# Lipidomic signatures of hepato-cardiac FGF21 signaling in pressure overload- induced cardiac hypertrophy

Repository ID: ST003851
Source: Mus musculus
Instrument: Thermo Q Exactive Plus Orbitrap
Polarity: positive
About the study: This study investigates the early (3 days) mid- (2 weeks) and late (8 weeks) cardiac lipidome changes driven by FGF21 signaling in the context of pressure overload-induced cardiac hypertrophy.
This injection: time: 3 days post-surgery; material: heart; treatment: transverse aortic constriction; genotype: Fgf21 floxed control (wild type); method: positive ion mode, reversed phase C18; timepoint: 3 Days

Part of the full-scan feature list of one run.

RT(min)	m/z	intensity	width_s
9.73	629.5183	9.2e4	4
9.73	194.4970	8.8e4	8
9.73	197.1170	6.6e4	15
9.75	791.5781	2.4e5	20
9.75	830.5678	2.3e5	22
9.75	783.6346	2.3e5	10
9.75	798.5976	2.2e5	10
9.75	883.6884	1.3e5	9
9.75	732.5894	1.2e5	10
9.75	714.5436	1.2e5	16
9.75	194.3715	8.0e4	11
9.75	251.1637	7.7e4	7
9.77	869.6734	1.1e6	12
9.77	785.5880	3.2e5	17
9.77	806.5086	2.0e5	19
9.77	826.6054	1.9e5	9
9.77	875.6349	1.7e5	11
9.77	703.5752	1.6e5	21
9.77	628.5016	1.4e5	8
9.77	827.6263	9.2e4	18
9.77	167.1065	9.1e4	41
9.78	764.5609	8.3e5	10
9.78	163.0752	2.6e5	258
9.78	855.6386	2.3e5	13
9.78	869.6533	1.8e5	16
9.78	769.2493	1.2e5	10
9.78	1488.1266	1.1e5	9
9.78	737.5794	1.1e5	13
9.78	192.2602	1.0e5	10
9.78	756.5536	1.0e5	33
9.78	606.9217	8.9e4	10
9.78	567.7283	7.9e4	20
9.78	845.6390	7.9e4	11
9.80	855.6576	1.6e6	12
9.80	759.6375	2.5e5	11
9.80	841.6413	1.8e5	13
9.80	192.2627	1.6e5	8
9.80	831.5760	1.6e5	9
9.80	776.6161	1.5e5	11
9.80	339.2887	7.5e4	25
9.80	234.0969	7.4e4	23
9.81	771.6375	1.2e6	11
9.81	537.5351	5.9e5	81
9.81	784.5844	5.7e5	16
9.81	874.6320	4.1e5	10
9.81	758.6060	2.3e5	14
9.81	631.5656	2.3e5	12
9.81	771.6199	2.2e5	5
9.81	341.3044	1.6e5	25
9.81	799.6032	1.3e5	9
9.81	779.5922	1.2e5	7
9.81	827.6094	1.1e5	9
9.81	158.1650	8.4e4	150
9.81	408.2588	7.3e4	36
9.83	790.5346	1.7e6	25
9.83	186.0578	5.0e5	5
9.83	777.6456	4.3e5	10
9.83	906.6695	3.6e5	19
9.83	1486.1219	2.5e5	10
9.83	750.5441	2.1e5	8
9.83	807.5121	1.0e5	10
9.83	237.1481	7.5e4	17
9.83	430.2795	7.0e4	28
9.84	732.6102	1.4e5	27
9.84	161.1071	1.3e5	57
9.84	1283.8178	9.5e4	6
9.84	195.1378	8.3e4	57
9.84	239.1274	7.4e4	23
9.84	425.4905	7.2e4	37
9.84	162.1275	7.0e4	52
9.84	269.2107	6.6e4	22
9.86	606.4200	8.0e4	36
9.86	172.1523	7.9e4	238
9.88	540.5347	4.2e5	10
9.88	653.5509	2.7e5	11
9.88	892.6537	2.2e5	23
9.88	568.0626	8.6e4	23
9.89	668.6189	1.7e5	12
9.89	818.6374	1.1e5	37
9.89	895.6903	1.1e5	10
9.89	290.1592	9.0e4	56
9.89	704.5157	6.7e4	18
9.92	881.6726	1.9e5	10
9.92	776.6293	8.8e4	7
9.92	813.5219	8.0e4	13
9.92	316.2113	6.8e4	61
9.94	816.5516	6.4e5	9
9.94	870.5983	3.0e5	15
9.94	617.5138	2.5e5	9
9.94	337.2731	1.8e5	10
9.94	608.5251	1.6e5	15
9.94	767.6042	1.5e5	15
9.94	806.6371	1.3e5	12
9.94	893.6566	1.2e5	30
9.94	378.2480	9.6e4	30
9.94	774.5436	9.0e4	13
9.94	416.3729	7.9e4	46
9.94	420.2587	7.8e4	29
9.94	851.5894	6.8e4	10
9.97	662.5718	5.0e5	10
9.97	164.1433	4.2e5	231
9.97	172.1887	1.3e5	254
9.97	628.7830	1.3e5	17
9.97	180.1381	1.2e5	46
9.97	824.5577	1.2e5	22
9.97	599.5033	9.0e4	8
9.97	661.5512	8.6e4	5
9.97	306.1906	6.8e4	17
9.99	639.4960	5.7e5	8
9.99	624.6403	3.5e5	49
9.99	856.5819	2.2e5	14
9.99	655.4700	1.9e5	8
9.99	676.5874	1.9e5	9
9.99	195.1226	1.5e5	18
9.99	812.5182	1.4e5	13
9.99	740.5572	1.4e5	14
9.99	838.5340	9.1e4	9
9.99	785.6553	6.6e4	12
10.00	582.5931	1.4e5	24
10.00	352.2324	9.0e4	28
10.00	606.9220	8.6e4	10
10.00	942.6698	7.6e4	13
10.00	388.2113	7.2e4	36
10.02	828.5509	1.5e5	13
10.02	185.9833	8.4e4	216
10.02	422.2745	6.8e4	24
10.03	812.6590	1.8e5	12
10.03	606.6709	1.0e5	13
10.03	596.6091	9.5e4	52
10.03	1432.0067	8.7e4	12
10.03	595.5886	7.4e4	10
10.03	771.6105	6.7e4	12
10.03	225.2089	6.7e4	13
10.05	842.6037	5.2e5	11
10.06	772.5870	4.2e5	12
10.06	707.4925	9.5e4	33
10.06	362.2532	7.9e4	23
10.06	858.5775	7.7e4	26
10.06	330.2270	6.8e4	30
10.08	716.5084	3.4e5	12
10.08	804.5909	1.6e5	19
10.08	478.0072	1.4e5	13
10.08	814.5366	1.1e5	15
10.08	728.5605	8.9e4	26
10.09	766.5735	4.3e5	14
10.09	884.6137	2.9e5	8
10.09	1433.0104	8.6e4	11
10.09	164.1069	6.8e4	27
10.11	802.6444	2.6e5	13
10.11	920.6851	1.5e5	11
10.12	766.5370	8.2e5	10
10.12	846.6368	6.0e5	20
10.12	858.5980	5.5e5	12
10.12	874.5722	1.0e5	10
10.12	788.5177	9.8e4	7
10.17	714.5438	3.2e5	13
10.17	845.6730	2.0e5	11
10.17	610.5406	7.2e4	14
10.17	782.5101	7.0e4	7
10.20	834.5835	1.4e6	12
10.20	790.6091	7.5e5	17
10.20	894.6690	7.4e5	19
10.20	1488.0969	6.8e5	8
10.20	831.6599	2.7e5	11
10.20	880.6531	1.1e5	16
10.20	894.6463	1.0e5	12
10.20	386.2897	6.7e4	25
10.23	797.6519	7.6e5	11
10.23	603.5346	7.3e5	11
10.23	888.6469	1.8e5	16
10.23	1335.8499	1.1e5	12
10.23	833.6580	9.6e4	25
10.23	158.0963	9.5e4	26
10.23	831.5732	8.3e4	27
10.23	589.5665	8.3e4	12
10.23	416.2487	6.6e4	11
10.26	770.5727	1.6e6	13
10.26	184.0731	1.3e6	9
10.26	635.5398	1.3e6	10
10.26	526.2925	9.2e5	10
10.26	823.6412	5.9e5	19
10.26	392.2919	3.3e5	10
10.26	195.1224	1.5e5	8
10.26	759.6380	9.0e4	14
10.26	747.5063	8.8e4	18
10.26	298.1856	7.2e4	195
10.26	194.2614	6.9e4	7
10.28	863.6622	1.5e6	12
10.28	877.6788	8.5e5	14
10.28	508.2818	8.3e5	10
10.28	790.5736	4.3e5	20
10.28	871.6717	3.1e5	18
10.28	1496.1406	2.6e5	9
10.28	385.2731	2.4e5	12
10.28	814.5151	1.9e5	21
10.28	194.2636	1.6e5	7
10.28	891.6944	1.4e5	10
10.28	508.8968	1.2e5	13
10.28	703.5748	1.2e5	16
10.28	727.5473	9.5e4	14
